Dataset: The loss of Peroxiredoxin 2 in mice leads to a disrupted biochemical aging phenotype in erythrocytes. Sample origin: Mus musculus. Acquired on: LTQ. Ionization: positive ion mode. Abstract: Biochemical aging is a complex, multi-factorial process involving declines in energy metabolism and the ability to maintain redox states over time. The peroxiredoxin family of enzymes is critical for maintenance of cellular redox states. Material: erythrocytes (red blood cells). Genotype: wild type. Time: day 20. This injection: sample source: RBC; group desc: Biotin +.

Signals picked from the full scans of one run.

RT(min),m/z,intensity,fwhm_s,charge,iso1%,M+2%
2.74,851.6,3.0e4,1,-,-,-
2.74,333.7,2.6e4,3,-,-,-
2.74,497.8,2.4e4,2,1,53,-
2.74,345.2,2.1e4,4,-,-,-
2.74,350.8,1.9e4,3,1,36,-
2.74,653.9,1.9e4,3,-,-,-
2.74,415.7,1.8e4,2,-,-,-
2.74,360.1,1.7e4,3,-,-,-
2.74,511.7,1.6e4,1,-,-,-
2.74,306.0,1.6e4,3,-,-,-
2.74,388.0,1.4e4,3,-,-,-
2.74,308.1,1.3e4,3,-,-,-
2.74,271.7,1.3e4,2,-,-,-
2.74,364.2,1.0e4,4,-,-,-
2.74,455.0,9.8e3,4,1,37,-
2.74,443.1,9.2e3,3,-,-,-
2.74,421.1,8.4e3,3,-,-,-
2.74,348.9,8.0e3,4,-,-,-
2.74,591.7,7.7e3,3,-,-,-
2.74,468.3,7.1e3,3,-,-,-
2.74,382.1,7.0e3,3,-,-,-
2.74,450.0,7.0e3,3,-,-,-
2.74,106.3,6.3e3,3,-,-,-
2.75,367.9,2.6e4,3,-,-,-
2.75,348.0,1.9e4,3,-,-,-
2.75,314.0,1.6e4,4,-,-,-
2.75,387.2,1.4e4,2,-,-,-
2.75,362.0,1.3e4,2,-,-,-
2.75,335.7,1.3e4,3,-,-,-
2.75,350.0,1.2e4,3,-,-,-
2.75,513.1,1.1e4,3,-,-,-
2.75,333.0,1.0e4,4,-,-,-
2.75,385.8,9.9e3,3,-,-,-
2.75,618.0,9.8e3,3,-,-,-
2.75,651.1,9.8e3,3,-,-,-
2.76,330.9,2.2e4,4,1,37,-
2.76,263.1,8.2e3,7,-,-,-
2.76,111.1,7.5e3,5,-,-,-
2.76,353.5,7.3e3,2,-,-,-
2.77,233.2,1.9e4,8,-,-,-
